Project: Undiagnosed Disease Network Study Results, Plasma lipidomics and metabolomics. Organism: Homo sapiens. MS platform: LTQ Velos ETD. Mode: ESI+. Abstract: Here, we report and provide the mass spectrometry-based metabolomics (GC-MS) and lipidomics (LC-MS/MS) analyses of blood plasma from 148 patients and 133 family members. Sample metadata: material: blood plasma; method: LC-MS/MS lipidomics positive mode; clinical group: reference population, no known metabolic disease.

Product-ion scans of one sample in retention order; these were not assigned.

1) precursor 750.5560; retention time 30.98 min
strong (>30%): 750.5672 732.8005
medium (5-30%): 690.4930 689.6195 731.7592 665.5125 692.5678 733.7729 687.4042 662.5677 283.2661 691.6848 704.5699 663.4950 620.3862 715.5680 494.4817
weak (<5%): 664.6599 714.6681 493.3332 723.7988 707.5371 578.3923 604.7751 626.6687 676.5648 703.6627 706.7061 635.4625 561.4077 255.2665 577.3251 468.2104 505.3810 311.3058 467.3016

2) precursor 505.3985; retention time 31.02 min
strong (>30%): 505.3937 487.4682
medium (5-30%): 445.3589 488.3237 486.8079 417.3876 469.3882 447.2711 496.9088 459.4643 391.2309
weak (<5%): 478.3785 403.3485 443.3745 446.4141 405.2747 461.3492 375.3369 449.2720 470.3231 361.3382 460.5167 329.2919 463.3371 385.2863 401.2615 293.2604 347.2502 307.2441 431.3519 321.2437 197.2192 253.1081 387.3354 335.2261 357.2961

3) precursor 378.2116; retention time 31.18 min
strong (>30%): 360.2594 99.0437 319.1912 109.1005 123.0803 135.0011 264.2138 255.2370 121.1017 247.1360 123.1166 359.6935 157.0894 150.1787 332.7778 113.0587 104.9098 318.1651 164.1655 197.8200 275.9707 139.8769

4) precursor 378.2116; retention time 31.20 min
strong (>30%): 360.2509 361.2802 318.2190
medium (5-30%): 359.3380 320.2995 195.1360 343.2112 157.1256 123.1222 342.3565 290.3400 248.0903 319.2781 97.1246 289.3423 141.1066 315.2049 113.1259 293.1591 316.2893 317.3923 261.0504 101.0596 220.1441 332.2479 139.1177 137.0550 109.0514 196.2169 231.2766 155.1515 177.1429 301.2455 350.4193 133.0457
weak (<5%): 111.1058

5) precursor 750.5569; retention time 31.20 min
strong (>30%): 303.2290 732.7659 283.2629
medium (5-30%): 391.2591 689.5231 102.1280 125.8790 682.4073 312.3063 367.7701 387.7337 182.0218 606.4752 100.9054 582.8948 165.1264 427.1504

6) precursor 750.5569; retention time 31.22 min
strong (>30%): 732.7974 731.8875 690.6071 303.2957
medium (5-30%): 733.7370 665.3809 689.7625 715.6086 692.4937 620.5021 662.6637 493.5504 626.6464 704.6574 714.3955 707.5177 562.6714 577.5314 622.2019 479.4853 575.7157 705.7363 618.4846 635.5600 255.2133 453.4583 494.7372 661.7916 629.5912 312.2804 688.5133 561.4861 687.3306 552.5007 550.5355 625.6732

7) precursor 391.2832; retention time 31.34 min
strong (>30%): 148.9912 280.1569 149.9950 279.1802 374.2713 113.0754
medium (5-30%): 375.1970 167.0758 71.0824 373.4399 168.0582 114.1102 262.1671 261.1519 332.1544 356.0132 357.2151 195.1989 72.0103 334.1328
weak (<5%): 333.2513 329.0648 331.2413 97.1185 307.0793 260.2920 346.3271 99.0714 123.1169 251.2584 348.1756 349.4250 177.1528 304.2142 303.2819 310.1462

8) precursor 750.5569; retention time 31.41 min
strong (>30%): 732.7584 283.2634 303.2309 689.5489 269.2460 409.3645
medium (5-30%): 494.3630 445.4496 255.2329 133.0862 198.9652 682.0742 651.9214 374.2987 137.0947 708.5159 451.9297 274.8359 95.9007 575.9734 577.3552

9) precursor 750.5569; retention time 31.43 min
strong (>30%): 732.7670 690.6592 733.6811 689.8914 731.8741 665.2671
medium (5-30%): 620.3959 687.4135 692.5925 691.7966 493.5473 706.5290 707.5410 625.6187 714.7794 676.5121 303.3181 651.7209 632.4755 575.6763 619.0804 722.7437 662.7341 578.3165 590.5457 715.7409 626.6461 591.3270 668.4683 704.7262 604.7709 660.5651 533.3994 606.6846 649.8497 713.9247

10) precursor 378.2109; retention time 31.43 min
strong (>30%): 360.2798 123.0802 360.1079 99.0442 318.2067 97.0641 350.2518 115.0760 338.0853 298.9846 316.1862 342.1197 309.8945 319.1828
medium (5-30%): 196.8578 278.2794

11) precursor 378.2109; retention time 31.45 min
strong (>30%): 360.3089 361.2143 318.2720
medium (5-30%): 359.4199 195.1767 99.1021 320.2588 141.1452 319.3477 123.1337 342.2885 97.1286 248.2068 332.2765 113.1057 343.2330 334.1646 111.1338 336.1550 101.0975 321.1661 289.3575 278.3168 293.0721 315.0560 155.1788 325.3224 204.1396 196.1327
weak (<5%): 176.0629 306.1577 142.1751 95.0830 333.2706 205.2517 216.0285

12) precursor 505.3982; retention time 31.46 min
strong (>30%): 505.3970 487.4235
medium (5-30%): 445.3546 447.2498 488.3805 417.4024 486.5314 469.3569 459.3828 431.4172 461.3246
weak (<5%): 329.3579 446.5293 333.2789 443.4022 470.2983 405.3858 375.2093 449.4294 429.2148 444.5110 347.3403 478.4128 401.3201 462.3309 403.3300 421.0967 420.3548 463.3951 365.2934 460.3029 497.4809 235.2364 359.2731 319.2580 448.1481

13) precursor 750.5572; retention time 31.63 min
strong (>30%): 750.5651 283.2628 732.7649 102.1270 133.0859 626.5936 429.1947 149.9248
medium (5-30%): 261.0763 631.7182 548.7162 306.0923 127.9987 402.8097 99.8503 106.9278 581.1966 107.1392 230.9863 210.7829

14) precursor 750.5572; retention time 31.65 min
strong (>30%): 732.7349 690.7001 733.6557 692.3264 665.4683 731.9520 689.6561
medium (5-30%): 714.5018 620.4500 715.5572 626.7070 676.4978 673.9553 379.2647 479.4631 603.5405 619.5011 693.3636 706.7648 635.8467 723.6926 604.6031 576.3103 575.6542 475.7501 662.6625 311.2080 507.7834 563.4503 519.4558 634.5025 520.5040 562.4214 512.6529 477.4564 577.4488

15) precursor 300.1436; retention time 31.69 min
strong (>30%): 282.2247 283.1544
medium (5-30%): 199.1019 200.1010 240.2704 254.2519 243.1624 256.2637 212.1342 258.3086 241.1248 242.1133 272.3432 281.2827 264.2921 237.1386 244.1671 225.2758 255.2396
weak (<5%): 110.1367 265.2676 259.1017 166.1459 168.0515 257.1871 139.0702 169.1821 95.1120 135.1662 137.1244 210.1978 211.1223 156.1691 141.1177 273.1854 154.1555

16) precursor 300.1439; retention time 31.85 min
strong (>30%): 282.1156 283.2365
medium (5-30%): 240.1643 199.1156 258.2848 254.2343 200.1464 241.1461 226.2625 256.0731 264.2575 212.2193 225.1959 243.0807 223.2776 259.1461
weak (<5%): 239.1180 169.1855 242.0836 268.2027 265.1770 156.0567 237.2306 201.1239 222.2371 257.2931 182.0703 129.1417 154.1398 238.0711 211.2233 165.0884 187.2015 216.2694 196.0327 155.1207

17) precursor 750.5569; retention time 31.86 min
strong (>30%): 283.2639 732.7518 361.2617 522.2031 690.4639 102.1268 460.8040 668.4282 572.0215
medium (5-30%): 419.2744 222.9646 116.0722 302.9282

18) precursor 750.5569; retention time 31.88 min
strong (>30%): 732.7354 690.5188 689.6252 733.6661 731.8073
medium (5-30%): 692.4738 665.3535 691.4719 620.4863 283.2305 715.6332 714.6974 663.6334 706.6035 676.7429 479.5568 687.1887 662.3094 674.5779 618.5773 493.5314 523.6061 562.5071 575.5112 578.4130 626.6078 660.1614 506.4582 707.6447 675.8806 447.4621 465.3423 549.3571 603.6094 525.5172 478.5015

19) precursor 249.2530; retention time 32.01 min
strong (>30%): 132.1334
medium (5-30%): 118.0975 231.2009

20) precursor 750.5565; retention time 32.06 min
strong (>30%): 283.2629 732.7623 102.1275 652.2947 417.3439 240.2044 607.5994 518.0535 137.1324 504.9269 292.9960 111.0805 309.8193 171.9856 337.8601 613.6953 98.9183

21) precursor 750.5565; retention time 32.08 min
strong (>30%): 732.7842 690.5974 731.7271 689.4770 665.3615 692.4469 733.6534
medium (5-30%): 676.3541 691.4870 620.4177 714.6027 706.4663 715.5320 479.4606 507.4965 504.4865 493.4179 425.4641 562.3484 549.4991 618.6014 603.4836 674.2808 704.7379 605.6025 546.4623 707.5622 663.5717 592.5130 626.6098 604.5863 311.1683 662.4888 632.5220 547.8429 687.6063

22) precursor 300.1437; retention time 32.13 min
strong (>30%): 283.1508 282.1170 199.0809
medium (5-30%): 240.1827 200.1152 272.1622 254.2447 241.2770 258.2734 264.2753 242.1931 255.1613 243.2627 257.2202 207.1795 265.3098 244.2561 259.0692 211.2319 169.1791 212.2297 223.2003 237.2382 189.1610
weak (<5%): 268.3038 226.1563 170.1198 194.1732 123.1198 215.1559 138.1778 222.2574 187.1900 255.9655 142.9922 218.0891

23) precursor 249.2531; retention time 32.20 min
strong (>30%): 132.1414
medium (5-30%): 118.1402 231.1523
weak (<5%): 189.1669

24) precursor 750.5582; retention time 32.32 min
strong (>30%): 732.7841 690.5603 731.8369 733.7068
medium (5-30%): 689.7900 714.6158 665.4583 692.5951 691.5442 676.6266 493.3787 620.5844 715.5491 661.4581 626.7862 706.3790 720.3906 507.5211 283.3477 561.5477 707.6460 498.4492 603.6193 479.5396 664.5673 663.6196 615.1805 659.9272 688.5731 575.5779 635.6161 546.4481 604.7659 537.7614 425.3214 564.2359

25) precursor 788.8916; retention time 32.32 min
strong (>30%): 788.8936
weak (<5%): 788.5217 788.3990 789.1467 789.2090 789.2880 788.6457

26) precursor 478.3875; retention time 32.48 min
strong (>30%): 478.3912 461.2811 460.3463 419.3201 418.2542
medium (5-30%): 443.3131 459.4231 421.1896 420.2659 442.2888 393.1683 390.3047 391.2571 433.2317 417.3113 435.1219 405.4114 469.2758 348.1337 123.0980 434.1400 347.2006 389.3058 404.3195 416.3815 157.0753 305.2422 309.2267 251.1759 437.2535 301.3055 415.0599 293.1900
weak (<5%): 248.9840 193.1547 432.4157

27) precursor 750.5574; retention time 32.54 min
strong (>30%): 732.6660 689.8712 731.7369 665.2053
medium (5-30%): 733.5510 690.6385 620.5400 706.3327 692.4172 715.5173 714.4559 707.3618 564.4244 561.9293 628.7423 704.6920 507.5517 493.3090 662.4850 674.2460 504.3939 503.2716 689.1289 563.4881 591.8408 592.5119 722.6237 544.3704 618.4203 520.5823 491.2891 479.2787 508.5936 741.4977 687.4749 626.7345

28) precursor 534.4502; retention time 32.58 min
strong (>30%): 517.3334 516.5157 474.2501 525.3328
medium (5-30%): 499.4322 515.8033 476.2435 475.2279 449.3886 526.0865 498.1798 471.3452 404.2763 446.3874 447.2963 439.3631 458.3715 403.3073 452.3984 488.5050 504.5985 457.3306 473.2490 489.4075 491.2356 281.2396 492.3897 123.0963
weak (<5%): 255.2408 391.0943 290.3583 435.3596 277.1245 461.4336 472.3791 453.1569

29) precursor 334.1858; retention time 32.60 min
strong (>30%): 316.2584 215.2256 317.1863
medium (5-30%): 274.2466 276.0568 105.0435 171.1216 101.0840 97.0731 99.1303 271.2630 299.2417 167.1483 288.2899 222.0813 115.1394 213.1857 292.0612 215.9583 246.2483 298.3333 273.2390 201.2056 168.1298 204.2364 256.2160 169.1544 249.2015 141.0512
weak (<5%): 233.1736 149.1708 151.1435 195.2304 212.0839 241.1201 257.1609

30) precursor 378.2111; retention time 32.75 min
strong (>30%): 360.2544 360.2831 99.0436 318.2027 123.0799 360.1072 289.2544 223.9161 101.1259 192.0915

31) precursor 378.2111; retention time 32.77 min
strong (>30%): 360.2803 361.1986 318.2437
medium (5-30%): 99.0538 97.0649 319.2492 320.1897 343.2588 289.2712 334.1967 195.2202 248.2166 141.1751 342.2378 196.0833 157.1382 332.2469 293.0755 115.1429 113.0265 290.2160 177.2087 264.2704 315.2047 131.1446 193.1631 139.0986 222.1975 262.2415 292.2560 153.0528 278.1997 283.1639
weak (<5%): 258.2793 101.1016 333.2133

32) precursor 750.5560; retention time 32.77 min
strong (>30%): 732.7573 283.2613 690.5323 689.5189
medium (5-30%): 283.2987 420.4556 539.8603 545.8755 95.9662 376.7910 290.3405 301.0278 711.9188 332.8890 396.9407 113.1056 190.9360

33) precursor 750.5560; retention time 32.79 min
strong (>30%): 732.6795 690.5309 733.6766 665.3127
medium (5-30%): 731.5449 691.8016 692.7410 689.4495 714.8702 493.4059 706.5129 620.4639 547.7766 634.7549 687.7909 431.2141 507.3120 626.6947 707.5959 622.5676 675.4384 590.8834 663.5237 715.7007 676.5908 578.3286 550.4661 605.3841 662.6938 723.2372 705.5728 661.7895 522.4265 508.4501 487.3537 668.6190

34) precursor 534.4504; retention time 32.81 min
strong (>30%): 534.4456 517.3528 516.5386
medium (5-30%): 525.5522 474.4178 499.3128 515.8630 476.3454 449.1974 447.3222 498.3130 475.3641 490.4781 446.3838 477.3016 439.3810 452.4543
weak (<5%): 458.2175 460.3870 504.4484 404.2852 432.2872 264.2708 312.3491 491.3319 361.4149 492.3080 471.2397 278.2601 157.1752 403.3552 405.3730 371.3860 347.1205 281.3134 125.1622

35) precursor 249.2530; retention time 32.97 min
strong (>30%): 132.1273
medium (5-30%): 118.0925 231.1331

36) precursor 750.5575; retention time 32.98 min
strong (>30%): 732.7613 283.2609 690.5315 555.6059 529.1307 371.1095 239.2238 175.1666 467.8946 713.5335 267.0135

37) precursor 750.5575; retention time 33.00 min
strong (>30%): 732.7739 690.5751 692.5300 731.8747
medium (5-30%): 689.6423 733.5966 665.4489 620.3621 714.7988 704.7130 662.5959 626.7256 706.6673 676.6438 661.6953 741.5249 714.0970 648.8578 578.4805 562.5835 674.4933 494.2281 604.5117 592.0067 493.1500 507.5751 691.4811 521.4766 577.5208 707.8041 636.4130 715.5959 687.4780 625.6188 722.7320 465.5656

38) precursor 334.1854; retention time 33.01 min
strong (>30%): 215.1277 104.9919
medium (5-30%): 316.1910 241.2708 99.0433 316.2203 91.0542 240.2687 169.0856 274.1788 144.9954 215.1654 115.0760
weak (<5%): 227.9642 316.2650 237.1663

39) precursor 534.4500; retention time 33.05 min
strong (>30%): 516.5745 517.3257 525.4852 474.2053
medium (5-30%): 476.2775 499.2697 515.6826 449.1665 498.2395 475.3155 446.3473 404.2662 312.3164 477.2414 489.5275 457.2696 471.2762 472.3829 169.0767 447.3173 439.3897 453.2267 458.3492
weak (<5%): 377.4625 435.1413 492.4516 348.3326 478.4405 490.3726 123.0138 437.4142 502.4008 321.2188 297.2765 251.9956 456.1880

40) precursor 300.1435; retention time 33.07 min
strong (>30%): 282.2362 283.2262
medium (5-30%): 199.0422 200.1119 240.2289 254.2688 258.1931 242.1249 241.3041 281.1825 212.2714 265.1148 264.1515 226.2127 239.1671 165.0900
weak (<5%): 211.2260 170.1678 225.2793 253.2021 256.2731 153.0208 259.1120 191.1567 111.1273 255.3071 276.9911 121.1635 244.2284 218.1417 152.1830 237.2641 205.1831 209.8525 183.1350 287.1938
